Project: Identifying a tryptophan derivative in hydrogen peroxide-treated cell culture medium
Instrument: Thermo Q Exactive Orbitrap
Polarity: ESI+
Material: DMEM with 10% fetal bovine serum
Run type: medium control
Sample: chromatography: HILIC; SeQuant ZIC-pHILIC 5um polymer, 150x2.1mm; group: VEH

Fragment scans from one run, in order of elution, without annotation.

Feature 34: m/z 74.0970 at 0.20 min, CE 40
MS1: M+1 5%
mz	norm. int.
56.0503	6
57.0706	21
74.0971	999

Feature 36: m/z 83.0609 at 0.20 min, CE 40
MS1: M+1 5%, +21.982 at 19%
mz	norm. int.
50.4262	559
83.0610	999

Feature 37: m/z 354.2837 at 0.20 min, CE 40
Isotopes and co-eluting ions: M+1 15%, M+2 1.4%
mz	norm. int.
75.9878	876
133.8439	886
248.9183	842
267.8375	999

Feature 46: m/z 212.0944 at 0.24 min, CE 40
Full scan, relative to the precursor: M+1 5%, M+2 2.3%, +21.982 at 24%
mz	norm. int.
66.8435	85
79.1003	94
87.8479	97
89.3145	107
152.2281	94
207.9384	104
212.0953	999

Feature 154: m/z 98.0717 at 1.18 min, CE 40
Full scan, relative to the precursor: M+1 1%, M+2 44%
mz	norm. int.
53.3287	775
56.0877	837
56.5473	976
63.6905	855
75.5026	979
88.3550	999

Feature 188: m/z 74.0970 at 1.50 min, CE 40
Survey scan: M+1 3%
mz	norm. int.
62.3390	15
74.0971	999

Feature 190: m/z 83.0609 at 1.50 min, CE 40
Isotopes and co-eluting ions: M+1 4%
mz	norm. int.
50.0744	904
55.2226	672
65.9982	887
70.2634	830
78.2634	999

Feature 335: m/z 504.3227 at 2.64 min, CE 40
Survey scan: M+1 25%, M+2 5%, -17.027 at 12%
mz	norm. int.
174.1278	988
279.2585	312
375.1707	808
487.2924	655
504.3279	999

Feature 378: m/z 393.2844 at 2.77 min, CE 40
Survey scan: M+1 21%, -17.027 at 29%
mz	norm. int.
56.1627	93
57.0707	178
87.5874	89
90.3202	93
107.7112	87
176.3552	102
177.7025	116
217.5044	369
217.5317	384
226.1973	141
376.2580	999

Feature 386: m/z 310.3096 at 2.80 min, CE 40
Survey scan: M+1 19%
mz	norm. int.
52.0236	153
157.0786	198
207.8799	159
279.2627	218
281.9560	161
310.3081	999

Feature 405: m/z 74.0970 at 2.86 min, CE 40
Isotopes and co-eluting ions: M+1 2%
mz	norm. int.
56.1417	19
56.5296	19
59.0737	20
74.0971	999

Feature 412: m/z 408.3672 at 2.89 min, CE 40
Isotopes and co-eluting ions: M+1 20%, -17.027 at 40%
mz	norm. int.
74.9933	146
115.0818	165
140.0402	178
155.1782	178
215.7835	999
215.8095	479
224.7955	161
233.8835	144
378.9886	173
391.3402	477

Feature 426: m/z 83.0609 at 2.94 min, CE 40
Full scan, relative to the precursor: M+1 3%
mz	norm. int.
62.6570	999
63.2885	846

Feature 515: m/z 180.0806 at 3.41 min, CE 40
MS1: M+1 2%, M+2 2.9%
mz	norm. int.
61.0023	588
73.0785	892
87.0271	561
162.0577	999
180.0825	512

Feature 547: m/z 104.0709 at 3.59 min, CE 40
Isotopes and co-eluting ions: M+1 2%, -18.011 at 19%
mz	norm. int.
53.3871	818
59.3910	992
77.5202	854
93.0734	865
100.6138	808
101.6187	999

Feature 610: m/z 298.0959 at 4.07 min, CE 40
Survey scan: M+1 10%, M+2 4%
mz	norm. int.
105.1350	133
136.0616	999
157.0797	105
186.9271	120
217.2177	445
217.2445	456
226.1960	140
279.2721	134
298.0954	158

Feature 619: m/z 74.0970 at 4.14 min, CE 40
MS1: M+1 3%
mz	norm. int.
74.0608	28
74.0971	999

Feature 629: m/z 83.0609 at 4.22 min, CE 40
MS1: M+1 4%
mz	norm. int.
72.1205	999

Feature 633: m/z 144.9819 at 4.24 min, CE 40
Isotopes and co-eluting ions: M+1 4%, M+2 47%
mz	norm. int.
62.9298	561
100.0763	45
121.9663	999
144.9821	112

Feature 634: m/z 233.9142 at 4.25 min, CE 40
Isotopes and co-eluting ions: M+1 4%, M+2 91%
mz	norm. int.
62.9299	133
112.0736	243
144.9928	999
157.8710	51
163.0042	82
186.9463	57
187.8823	266
210.8987	440

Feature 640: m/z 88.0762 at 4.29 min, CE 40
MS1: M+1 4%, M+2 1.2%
mz	norm. int.
64.6526	80
70.0658	287
88.0764	999

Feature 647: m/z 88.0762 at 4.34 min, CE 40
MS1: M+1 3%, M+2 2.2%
mz	norm. int.
50.6913	24
51.2920	30
58.3803	27
72.0451	999
83.2265	26

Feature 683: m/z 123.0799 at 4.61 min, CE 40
mz	norm. int.
77.0010	66
80.0500	999
96.0448	192
123.0776	102

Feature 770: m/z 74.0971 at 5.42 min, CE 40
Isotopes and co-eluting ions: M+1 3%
mz	norm. int.
53.1891	20
74.0971	999

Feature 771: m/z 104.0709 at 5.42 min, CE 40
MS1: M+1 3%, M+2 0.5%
mz	norm. int.
52.1737	932
56.6709	898
89.0320	910
102.5156	999

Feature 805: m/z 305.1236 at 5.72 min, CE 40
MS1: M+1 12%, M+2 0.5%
mz	norm. int.
186.9421	124
202.1947	119
217.1306	999
305.1238	374

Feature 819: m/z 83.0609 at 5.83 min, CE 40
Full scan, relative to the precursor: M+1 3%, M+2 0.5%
mz	norm. int.
51.4165	722
76.1785	999
80.3579	939

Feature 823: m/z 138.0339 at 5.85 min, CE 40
mz	norm. int.
61.0022	150
61.9380	105
91.0256	999
121.1021	207
138.0347	138

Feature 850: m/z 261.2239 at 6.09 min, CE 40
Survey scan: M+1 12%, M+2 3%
mz	norm. int.
51.9442	101
57.0705	170
75.0269	503
157.0832	140
186.9367	131
194.8716	116
217.9699	800
261.2240	999

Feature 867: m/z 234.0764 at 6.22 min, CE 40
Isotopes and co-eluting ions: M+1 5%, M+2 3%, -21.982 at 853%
mz	norm. int.
144.9933	973
183.1533	317
203.0777	339
234.0777	999

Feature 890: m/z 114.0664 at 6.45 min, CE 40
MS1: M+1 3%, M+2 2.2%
mz	norm. int.
56.8993	152
114.0666	999

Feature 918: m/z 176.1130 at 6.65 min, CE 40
mz	norm. int.
85.0752	20
90.0532	15
98.0785	29
100.0935	27
111.0815	176
129.1048	999
140.0798	25
149.8859	15
176.1140	62

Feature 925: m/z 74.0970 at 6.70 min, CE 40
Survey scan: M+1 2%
mz	norm. int.
56.0500	21
56.5494	25
66.5358	26
74.0971	999

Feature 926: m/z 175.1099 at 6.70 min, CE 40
mz	norm. int.
51.0872	263
56.5472	326
72.3681	250
110.0779	324
128.1015	999

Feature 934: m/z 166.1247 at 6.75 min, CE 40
mz	norm. int.
103.0544	127
120.0809	999
152.9565	64
157.0076	71

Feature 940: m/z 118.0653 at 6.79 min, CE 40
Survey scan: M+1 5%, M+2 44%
mz	norm. int.
55.6660	999
63.7850	898

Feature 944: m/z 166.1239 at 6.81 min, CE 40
mz	norm. int.
68.2293	87
86.3238	87
103.0547	242
120.0809	999
139.6570	75
150.9575	78

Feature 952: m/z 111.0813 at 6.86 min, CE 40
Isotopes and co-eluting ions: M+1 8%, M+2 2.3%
mz	norm. int.
55.0371	88
57.0528	145
101.0698	282
103.9075	75
111.0816	999

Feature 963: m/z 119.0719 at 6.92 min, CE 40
mz	norm. int.
50.4900	68
72.0636	999
76.1103	75
78.2676	97
85.5015	82
101.1937	75
112.7217	71
119.0720	158

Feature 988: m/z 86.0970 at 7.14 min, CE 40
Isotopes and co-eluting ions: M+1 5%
mz	norm. int.
63.7882	539
78.8051	614
86.0970	999

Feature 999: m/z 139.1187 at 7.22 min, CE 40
mz	norm. int.
56.5037	60
87.6966	78
87.9036	70
92.1107	999
100.5346	72
133.8419	88

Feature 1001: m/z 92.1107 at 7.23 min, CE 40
mz	norm. int.
60.9308	356
72.0530	389
76.5631	371
82.5934	393
88.3555	357
92.1108	999

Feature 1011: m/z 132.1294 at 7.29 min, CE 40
mz	norm. int.
86.0970	999
109.0071	12
114.9902	13

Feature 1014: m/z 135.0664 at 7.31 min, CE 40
mz	norm. int.
59.0601	91
59.9980	55
67.0640	46
88.0584	999
135.0662	180

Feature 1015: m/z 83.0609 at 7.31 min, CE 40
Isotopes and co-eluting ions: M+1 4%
mz	norm. int.
62.6573	999
66.5915	695
71.6603	867
76.0482	684

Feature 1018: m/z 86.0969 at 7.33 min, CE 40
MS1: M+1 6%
mz	norm. int.
51.0070	890
51.2916	912
52.0146	799
54.1797	999

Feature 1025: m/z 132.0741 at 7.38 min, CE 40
mz	norm. int.
81.1041	30
86.0970	999

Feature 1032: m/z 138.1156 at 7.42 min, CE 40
mz	norm. int.
51.2745	143
91.1076	999
106.5491	132
120.3038	127
126.2389	127

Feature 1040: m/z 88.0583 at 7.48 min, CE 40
mz	norm. int.
51.9125	480
59.0604	686
61.7815	442
78.2671	464
88.0584	999

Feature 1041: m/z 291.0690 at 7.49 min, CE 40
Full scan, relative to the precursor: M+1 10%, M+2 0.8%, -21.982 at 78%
mz	norm. int.
159.0278	999
186.9334	93
279.2589	108
291.0701	310

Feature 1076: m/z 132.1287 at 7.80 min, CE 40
mz	norm. int.
57.0580	13
69.0706	129
79.8859	13
86.0970	999
